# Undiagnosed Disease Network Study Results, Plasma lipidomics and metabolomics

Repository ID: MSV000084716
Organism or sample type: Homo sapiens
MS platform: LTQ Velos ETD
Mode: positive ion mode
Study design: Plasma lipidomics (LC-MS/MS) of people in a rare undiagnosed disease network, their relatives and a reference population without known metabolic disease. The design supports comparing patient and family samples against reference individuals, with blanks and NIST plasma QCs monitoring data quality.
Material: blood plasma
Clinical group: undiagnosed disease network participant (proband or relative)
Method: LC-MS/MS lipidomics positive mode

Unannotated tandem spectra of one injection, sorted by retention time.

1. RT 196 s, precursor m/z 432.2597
productMz = np.array([415.2144,397.1670,414.3229,381.1915,302.2096,113.0496,355.1878,171.0879,99.0328,123.1133,320.8353,157.1911,387.2158])
ab = np.array([999,158,115,59,50,49,44,40,39,37,36,35,31])

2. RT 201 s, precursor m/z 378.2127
productMz = np.array([361.1660,360.1422,113.0599,99.1102,157.0738,123.0826,97.0500,115.1095,248.1736,101.0806,343.2412,111.0204,95.0836,159.1581,231.1162,318.1503,320.2015,84.9175,336.3118,141.0686,131.0512,327.2149])
ab = np.array([999,727,619,594,553,535,512,509,420,318,317,282,223,198,177,176,174,171,159,155,154,151])

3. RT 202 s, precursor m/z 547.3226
productMz = np.array([529.1110,530.2446,417.2556,487.3055,489.3524,511.4769,449.1290,269.1446,427.1662,512.2462,459.3072,375.2885,287.1500,443.2452,447.2209,515.3621,538.9075,291.1742,357.1134,503.3029,325.2409,341.1738])
ab = np.array([999,671,324,250,133,130,111,105,105,105,104,91,89,89,87,86,77,77,76,75,73,72])

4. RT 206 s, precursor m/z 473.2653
productMz = np.array([455.2612,456.3271,385.2256,437.3983,343.2155,427.3137,438.3698,413.2914,397.2627,415.1394,269.1690,399.2578,285.1728,341.1708,454.2841,409.3766,311.2210,429.1233,255.2188,428.2616,374.9950,369.2707])
ab = np.array([999,555,164,160,158,144,126,119,119,117,108,105,102,100,99,97,95,92,91,88,84,83])

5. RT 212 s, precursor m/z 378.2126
productMz = np.array([99.0293,361.1659,360.1788,248.0772,157.1312,113.0507,123.1540,115.1054,141.0303,101.0726,318.2227,343.2531,111.0978,142.0863,153.1779,171.1709,125.0958,231.1263,139.1100,311.2560,137.1171,131.0504])
ab = np.array([999,923,753,451,441,439,398,375,358,343,325,257,176,175,160,144,142,138,124,112,111,110])

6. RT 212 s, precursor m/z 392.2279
productMz = np.array([375.1812,374.2537,357.2847,113.0389,157.1440,115.1008,332.2342,341.2719,356.1720,347.3819,123.0986,111.1505,169.0769,127.1312,373.1957,262.2964,109.1204,125.0726,101.0868,171.0694,167.1655,384.1621])
ab = np.array([999,618,312,233,209,155,102,96,95,94,85,83,83,79,75,73,73,73,71,71,70,68])

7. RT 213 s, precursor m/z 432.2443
productMz = np.array([415.2522,414.4834,397.1534,387.1512,113.0271,355.1708,99.0683,302.2014,381.2225,369.2544,123.0620,111.1358,157.0846])
ab = np.array([999,143,116,96,49,48,44,39,39,37,35,34,31])

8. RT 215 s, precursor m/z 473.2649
productMz = np.array([456.3152,455.3081,438.2401,415.3057,427.2460,425.7528,413.2507,385.2872,341.2571,359.1433,295.1925,139.0943,464.4537,355.3229,428.3077,253.2245,225.1850,392.1643,254.9679,399.1915,325.3501,299.2043])
ab = np.array([999,996,419,409,388,369,340,313,251,182,178,173,169,167,151,146,145,140,130,123,121,121])

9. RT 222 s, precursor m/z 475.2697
productMz = np.array([457.3417,416.3304,415.3017,458.3217,440.2818,431.2975,345.2440,285.2393,439.3936,417.2801,419.2517,429.3181,387.2344,456.4953,398.3068,329.1621,401.2247,397.3116,269.0832,369.2572,255.0704,412.3622])
ab = np.array([999,811,589,544,196,166,152,143,140,124,124,123,120,116,114,107,97,94,89,89,89,88])

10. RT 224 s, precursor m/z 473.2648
productMz = np.array([410.1622,415.3154,311.1877,351.1400,253.2042,183.0811,255.2011,438.1685,397.8008,445.1493,367.3747,346.3212,269.1028,375.2897,272.2007,401.8885,383.3482,341.2697,378.2931,285.1568,456.4452,335.8129])
ab = np.array([999,922,717,646,638,520,520,506,500,495,387,373,327,313,298,295,291,290,259,251,230,213])

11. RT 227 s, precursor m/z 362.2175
productMz = np.array([345.2472,344.3858,99.0634,113.1010,327.1923,97.1212,156.9882,115.0902,123.1653,215.1866,285.2375,232.1470,181.1249,302.2296,317.2625,303.1096,343.4106,95.0987])
ab = np.array([999,297,157,139,123,123,99,96,75,65,63,60,44,38,36,35,35,33])

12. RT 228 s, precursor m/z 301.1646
productMz = np.array([283.1716,284.2027,255.2730,265.1327,240.2382,213.1067,273.2085,201.2331,125.0878,217.2156,137.1181,259.1490,211.2100,215.2492,113.1268,227.2556,149.1911,143.0354,245.1389,229.2494,181.1557,203.2114])
ab = np.array([999,449,244,216,203,173,116,97,88,87,77,71,69,67,63,62,60,58,55,51,50,48])

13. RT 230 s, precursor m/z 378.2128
productMz = np.array([360.2723,361.1984,99.0401,115.0563,97.0951,157.0537,113.0267,343.1773,248.1737,123.1284,111.1360,141.1507,319.2360,101.1398,318.2329,359.3677,109.1116,315.1876,137.1203,369.4182,171.0460,125.1195])
ab = np.array([999,815,653,513,468,447,403,344,340,297,282,279,185,168,157,149,145,123,108,107,107,106])

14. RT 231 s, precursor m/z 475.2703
productMz = np.array([457.2270,415.2077,416.2141,458.3317,439.3807,431.3002,440.2509,417.2640,419.3111,430.4074,398.2879,411.2760,263.1186,387.3795,375.3191,377.0952,119.1098,272.9121,213.2416,329.1058,413.1935,265.2503])
ab = np.array([999,988,959,444,226,213,202,188,155,147,99,94,91,89,81,73,66,65,60,58,58,56])

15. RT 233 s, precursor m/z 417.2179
productMz = np.array([119.0935,120.0832,297.1429,121.0983,296.1403,399.3214,127.0225,279.1713,295.1362,400.3176,133.0645,278.1413,128.0111,134.1216,248.1351])
ab = np.array([999,719,225,180,161,92,70,55,50,44,44,39,33,31,30])

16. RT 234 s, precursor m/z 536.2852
productMz = np.array([122.0392,519.1949,518.3602,415.2164,502.9955,501.2807,406.3144])
ab = np.array([999,246,144,136,67,55,37])

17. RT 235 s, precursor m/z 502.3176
productMz = np.array([415.1817,485.2350,467.2445,484.3158,397.2701,118.9702])
ab = np.array([999,415,88,66,41,30])

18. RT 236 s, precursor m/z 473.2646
productMz = np.array([455.5410,456.3708,253.1509,415.3676,268.2291,410.4072,374.4390,416.0821,329.3167,383.4709,175.1302,427.3913,269.2951,169.1331,273.0059,274.3027,261.0623,283.1485,287.0512,413.3154,147.1821,441.3174])
ab = np.array([999,653,583,474,394,371,367,351,272,261,256,217,216,203,198,188,174,155,148,146,140,120])

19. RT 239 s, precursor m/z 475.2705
productMz = np.array([416.2002,415.2260,457.3364,458.1886,439.3459,345.0078,431.3140,387.1858,419.2720,417.2548,398.2266,429.3813,255.2509,343.2195,399.8564,340.2820,227.1616,466.4111,123.1535,377.0742,372.3226,335.2728])
ab = np.array([999,866,669,433,210,132,126,124,121,118,95,89,79,77,64,63,63,59,58,58,53,53])

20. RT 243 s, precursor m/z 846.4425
productMz = np.array([829.4727,748.3965,828.5672,716.4122,786.4397,811.3679,788.3550,574.2410,802.2954,656.5294,772.4287,534.3806,643.6094,741.3306,794.9287,585.5452,452.1712,816.7109,309.2899,508.7666,630.2954,749.2227])
ab = np.array([999,761,738,635,597,586,397,360,353,314,302,286,284,273,264,258,248,246,235,232,231,227])

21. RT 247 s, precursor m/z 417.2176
productMz = np.array([119.0993,120.0812,297.1649,121.0990,296.1409,279.2167,127.0455,134.1076,91.0507,278.1915,295.0862,133.0973,128.0355])
ab = np.array([999,721,195,174,126,59,59,46,45,44,39,39,32])

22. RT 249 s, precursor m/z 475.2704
productMz = np.array([416.2531,415.1541,457.4011,458.3379,398.2418,387.2402,296.1594,345.2390,433.3732])
ab = np.array([999,622,244,91,87,70,55,43,38])

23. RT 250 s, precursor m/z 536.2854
productMz = np.array([122.0532,415.2110,519.2459,518.2964,476.2161])
ab = np.array([999,143,106,50,37])

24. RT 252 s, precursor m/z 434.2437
productMz = np.array([417.2364,416.3917,399.2777,304.3031,113.0693,367.2462,111.1364,157.1333,169.0964,123.1020,109.0604,374.3304,141.1404,99.1217])
ab = np.array([999,180,94,53,46,45,39,39,36,34,32,32,31,31])

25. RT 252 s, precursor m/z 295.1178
productMz = np.array([277.1221,133.0364,151.0892,97.0469,127.0523,145.1292,228.9834,259.2422,247.1381,235.1196])
ab = np.array([999,853,223,183,136,102,76,55,37,36])

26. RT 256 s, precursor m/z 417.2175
productMz = np.array([119.0657,120.0395,297.1085,121.0889,296.0859,279.0885,126.9865,295.1071,133.0257,128.0007,399.2330])
ab = np.array([999,697,249,196,137,53,47,47,42,33,30])

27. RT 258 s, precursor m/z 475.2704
productMz = np.array([416.2644,415.2448,458.3553,457.3766,398.2789,419.2219,377.1661,387.3463,345.2835,440.3182,285.0550,401.2950,282.1950,359.1594,439.3167,397.3807,430.4707,411.3896,301.1780,447.3683,417.2719,281.2720])
ab = np.array([999,630,225,172,110,87,82,59,57,51,51,48,45,42,41,41,40,40,38,36,35,35])

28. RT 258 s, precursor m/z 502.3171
productMz = np.array([119.0855,135.0803,113.0588,251.0655,426.1907,391.0558,147.0648,142.9628,195.9706,432.5054,334.6641,476.5013,485.2084,128.9360])
ab = np.array([999,235,54,49,49,48,45,43,42,42,40,39,38,36])

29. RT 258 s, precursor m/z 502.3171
productMz = np.array([415.2182,485.2669,484.4129,397.2177,467.3281,295.0392,281.1139])
ab = np.array([999,233,56,50,43,39,31])

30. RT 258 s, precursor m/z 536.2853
productMz = np.array([122.0267,519.3049,518.6163,415.1950,476.3180,503.1841,501.2948,517.7261])
ab = np.array([999,155,118,111,54,40,39,33])

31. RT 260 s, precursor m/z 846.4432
productMz = np.array([811.5358,828.8295,573.6532,748.3281,585.4489,786.8029,309.2231,716.4560,347.6512,445.2835,788.4778,570.3149,353.1997,838.3053,528.2250,551.8026,470.3646,442.4404,547.7919,542.4393,644.4581,658.5759])
ab = np.array([999,775,397,300,285,280,250,236,229,220,218,202,197,194,191,189,185,181,179,174,167,166])

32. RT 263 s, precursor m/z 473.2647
productMz = np.array([455.3719,385.2156,415.2859,427.2896,343.2534,239.1907,251.0858,456.4030,437.8314,454.3781,413.4098,383.3026,409.9213,212.1009,195.1565,345.4182,352.1614,301.3652,169.1676,171.0439,420.4795,341.2399])
ab = np.array([999,589,490,461,427,409,380,364,314,291,279,258,255,236,231,201,180,161,161,158,152,151])

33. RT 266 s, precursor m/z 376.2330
productMz = np.array([359.1998,157.0483,376.2347,99.0839,341.1827,358.1473,97.0612,113.1192,111.0945,169.1565,246.2609,115.0710,317.2107,141.1765,340.2053,299.2177,109.0831,155.1629,139.1157,301.0833,171.1867,127.1306])
ab = np.array([999,440,320,301,271,177,107,104,91,87,75,74,72,71,59,57,56,42,42,41,39,38])

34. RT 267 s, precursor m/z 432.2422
productMz = np.array([415.2496,414.3137,387.1972,396.3648,397.2453,302.2253,413.3606,381.2257,99.0362,113.1438,395.3737,97.1055,355.1895,123.1134,369.3260,127.1312,111.1050,157.1221])
ab = np.array([999,218,195,164,111,77,70,59,53,47,46,43,43,41,38,37,35,34])

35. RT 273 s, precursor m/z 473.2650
productMz = np.array([455.3339,456.2700,415.2934,413.2846,385.2397,343.2777,438.3804,454.4589,396.2710,283.0727,399.3746,437.4049,228.9431,311.1618,369.1996,374.9602,427.3430,211.0920,269.2520,267.1712,429.4168,417.2422])
ab = np.array([999,575,230,177,171,155,139,136,128,123,109,105,104,94,90,89,89,87,86,78,73,69])

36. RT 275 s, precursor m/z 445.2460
productMz = np.array([427.2345,428.2837,429.1415,436.7869,385.1606,409.3191,313.2220,387.2846,399.3214,197.1757,341.1715,123.0530,371.1363,357.2674,305.1174,354.9233,369.1231,319.2505,182.9949,400.3197,347.1406,339.3210])
ab = np.array([999,430,304,202,158,152,130,100,83,82,81,77,72,61,61,53,52,51,46,46,44,43])

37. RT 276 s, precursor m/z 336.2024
productMz = np.array([318.2031,319.1627,206.1620,131.0194,278.2739,300.2218,276.2321,115.1353,123.0714,222.1671,262.1230,277.1369,301.1023,290.3160,97.0838,99.0612,236.1762,294.3073,218.1875,137.0985,178.1892,269.1551])
ab = np.array([999,352,150,109,109,100,90,86,75,68,66,65,59,57,55,54,53,49,49,48,45,44])

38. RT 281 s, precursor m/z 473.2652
productMz = np.array([455.3062,456.2809,438.3266,385.1624,415.2841,343.1703,427.2437,437.2899,255.1622,413.4173,409.2787,454.4343,411.1996,313.2619,399.2265,341.2548,269.1796,375.0908,285.2353,123.0762,281.2491,271.2000])
ab = np.array([999,645,216,201,165,163,149,145,128,126,124,112,93,92,76,74,73,71,68,68,66,64])

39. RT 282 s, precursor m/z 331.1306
productMz = np.array([275.0341,174.9974,231.0307,313.1731,226.9951,83.0664,181.0137,314.2203,100.9996,271.2048,254.8166,253.0740])
ab = np.array([999,594,382,202,101,88,62,51,40,37,36,33])

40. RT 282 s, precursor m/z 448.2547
productMz = np.array([431.2687,413.1421,318.1449,169.0641,115.0930,97.0976,371.2103,123.1551,141.1346,157.1748,204.1110,109.1246,113.0423,429.6591,381.2125,111.1125,125.1290,153.1119,137.1403,171.1458,131.1051,402.7713])
ab = np.array([999,402,393,291,196,169,159,148,145,134,128,126,107,100,99,97,94,92,88,75,74,69])

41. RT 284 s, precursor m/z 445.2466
productMz = np.array([427.3618,428.3743,436.8750,429.2139,387.2506,409.3892,313.2742,357.2025,385.1577,315.2448,408.7621,255.2010,410.2574,329.2613,267.2769,328.1573,345.2496,257.2783,333.2109,354.8986,305.1586,321.1884])
ab = np.array([999,734,525,324,174,168,150,129,112,108,105,99,94,92,87,84,78,78,78,75,73,73])

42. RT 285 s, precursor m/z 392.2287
productMz = np.array([392.2322,375.2571,374.2911,357.2069,157.1676,113.0692,99.0957,97.0349,115.0255,332.2531,169.0967,111.1036,127.0410,109.1188,149.1390,262.0736,141.1347,125.0665,329.2466,123.1131,341.1520,337.1035])
ab = np.array([999,909,659,350,256,251,201,166,127,118,103,99,97,90,88,87,87,79,70,69,64,62])

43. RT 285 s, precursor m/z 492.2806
productMz = np.array([474.3813,475.2264,362.2267,432.2820,157.0600,447.2444,123.1576,113.0381,473.3522,457.3355,456.6660,111.1435,141.1341,287.2002,115.0222,248.1697,125.1692,345.2158,415.2531,404.2753,430.3374,429.1256])
ab = np.array([999,839,445,245,211,208,202,191,167,161,134,116,112,102,100,96,93,92,86,84,83,83])

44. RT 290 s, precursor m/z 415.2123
productMz = np.array([119.0776,295.0686,397.2262,127.0000,133.0345,277.1300,91.0737])
ab = np.array([999,225,104,68,63,57,38])

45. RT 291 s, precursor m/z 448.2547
productMz = np.array([431.2137,430.3718,392.1528,354.2343,318.1732,169.0542,413.2644,123.0945,391.1685,115.0932,99.0461,157.0386,113.0070,371.1849,429.3718,353.2621,187.1687,111.0599,109.1142,141.1314,301.2563,101.0649])
ab = np.array([999,555,470,383,352,278,262,194,181,181,165,165,159,157,137,128,117,110,104,102,102,101])

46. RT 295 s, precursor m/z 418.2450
productMz = np.array([401.1961,400.4622,418.2436,383.0070,99.0179,341.1479,157.0351,97.1177,113.0558,169.1729,355.2708,288.2454,123.1468,373.1287,358.3063,111.1163,137.0353,171.0458,139.1153,124.9914,227.1936,257.2267])
ab = np.array([999,414,290,265,153,151,106,89,85,80,70,67,66,63,61,58,56,46,44,42,41,39])

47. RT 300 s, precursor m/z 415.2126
productMz = np.array([119.0334,295.0674,397.2389,133.1072,127.0187,398.2190,277.0910,91.0578])
ab = np.array([999,230,143,61,59,52,49,32])

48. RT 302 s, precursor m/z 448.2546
productMz = np.array([431.2880,430.3809,318.1713,169.1249,413.1992,115.0787,123.1094,99.1066,157.0266,97.1084,403.3607,141.0910,371.1375,204.1884,113.0865,429.4407,385.2844,109.0911,137.1132,111.0531,187.1009,125.0328])
ab = np.array([999,477,383,292,269,208,168,155,149,142,130,130,122,118,118,108,95,95,93,91,87,81])

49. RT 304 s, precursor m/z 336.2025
productMz = np.array([318.2085,123.0808,164.1076,222.1488,95.0847,161.1204,204.1372,131.0705,320.6607,99.0438,101.0599,144.9281])
ab = np.array([999,565,514,466,441,426,406,378,351,333,300,269])

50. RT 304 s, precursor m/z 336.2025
productMz = np.array([318.2094,319.1875,300.3447,276.0398,278.2468,101.1164,115.1149,294.2376,301.2253,111.1283,222.1420,157.1994,171.2065,284.9838,277.2027,218.2592,194.1736,137.1559,131.0735,204.2337,151.1647,179.1515])
ab = np.array([999,315,171,170,133,126,99,96,85,72,64,63,62,62,59,58,57,54,47,47,40,38])

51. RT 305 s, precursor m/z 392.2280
productMz = np.array([375.1367,374.2343,336.9715,357.1468,113.1254,99.0273,157.0327,97.0919,115.1218,123.1121,111.1223,332.2419,262.1550,356.2646,373.2800,125.1252,167.1524,329.2794,333.2048,171.0924,169.1580,141.0986])
ab = np.array([999,806,414,328,279,241,240,205,153,147,144,144,142,116,113,107,101,93,93,86,86,75])

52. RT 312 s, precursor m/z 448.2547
productMz = np.array([431.2259,430.3351,318.2066,413.2867,169.0707,393.1299,123.0265,99.0893,429.4036,115.1198,157.1369,97.1169,141.0319,371.2141,113.0364,381.3195,403.2712,137.0838,355.9094,109.0780,204.1685,388.1797])
ab = np.array([999,458,360,282,238,205,168,163,147,144,143,143,134,133,121,118,110,82,80,76,75,66])

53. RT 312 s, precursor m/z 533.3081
productMz = np.array([474.8718,288.9096,347.9227,492.8822,415.8595,300.9096,304.9039,432.2394,376.1765,317.9123,322.9146,533.3128,375.1745,123.0801,433.8645,97.0646,306.9205,488.3015,263.9022,318.9156,431.2362,123.0417])
ab = np.array([999,271,262,259,189,165,156,139,133,94,94,86,64,57,55,53,51,43,42,42,42,42])

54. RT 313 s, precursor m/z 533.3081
productMz = np.array([515.4126,488.3387,524.8494,516.3983,473.2396,475.1693,487.4419,498.3723,432.2790,403.3074,497.1895,474.0397,445.3892,433.2574,435.2423,343.2710,456.3088,514.3687,415.7782,137.0854,471.2866,489.3827])
ab = np.array([999,690,596,508,371,331,258,220,205,198,157,156,95,72,70,70,70,67,66,63,62,62])

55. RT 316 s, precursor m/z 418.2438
productMz = np.array([401.3091,402.2561,359.3077,373.3220,383.4345,331.2283,384.1721,361.2844,375.3296,209.1607,355.3457,363.2091,275.3385,289.2857,391.3602,271.1132,305.1771,377.3333,345.2517,137.1399,123.0943,233.2859])
ab = np.array([999,401,161,133,126,102,87,80,75,73,69,67,62,61,51,51,46,43,42,40,40,39])

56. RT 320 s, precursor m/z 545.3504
productMz = np.array([527.2714,528.3724,485.2606,415.2463,501.3011,487.2726,510.2747,457.2494,468.3003,471.2673,441.3015,413.3081,478.2408,509.5250,425.2599,515.3223,195.1954,299.2343,500.2988,486.2270,283.1314,499.2654])
ab = np.array([999,511,276,219,166,160,158,154,130,117,115,103,96,94,91,90,88,87,84,81,79,78])

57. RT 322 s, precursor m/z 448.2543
productMz = np.array([431.2441,430.3735,318.2068,413.1839,169.0680,371.1808,141.0698,99.0476,157.1206,109.0549,403.2932,97.1342,115.0895,123.1145,113.0596,397.2869,187.0586,204.1691,381.2724,429.3642,388.3351,101.0953])
ab = np.array([999,467,374,267,210,181,177,173,159,147,140,140,139,131,117,95,93,92,90,87,83,81])

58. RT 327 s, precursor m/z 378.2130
productMz = np.array([361.2480,360.2827,99.1214,113.1536,141.0526,123.1128,101.0869,248.2333,157.1662,155.1838,342.3328,109.1498,231.1867,142.1854,137.1584,171.1059,318.1633,131.1612,343.2641,85.1198,127.1078,290.2636])
ab = np.array([999,952,579,437,408,365,358,338,327,244,230,213,210,177,164,141,136,127,126,115,98,95])

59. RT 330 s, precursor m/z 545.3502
productMz = np.array([528.3262,527.4212,510.3830,526.7454,487.3605,499.2767,355.2888,509.7538,415.2282,485.2814,457.4514,478.3895,195.1465,501.2549,483.4482,353.3063,339.2366,397.2228,123.1555,285.2415,536.1904,325.1208])
ab = np.array([999,886,376,296,226,198,160,129,126,122,116,115,109,107,107,106,98,98,97,95,91,89])

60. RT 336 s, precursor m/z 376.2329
productMz = np.array([320.1225,359.1522,319.1024,157.0151,99.1182,358.3917,341.2359,97.0667,111.1368,113.0494,316.2975,357.2931,115.0965,264.1540])
ab = np.array([999,466,320,243,163,124,122,52,43,39,35,34,33,32])
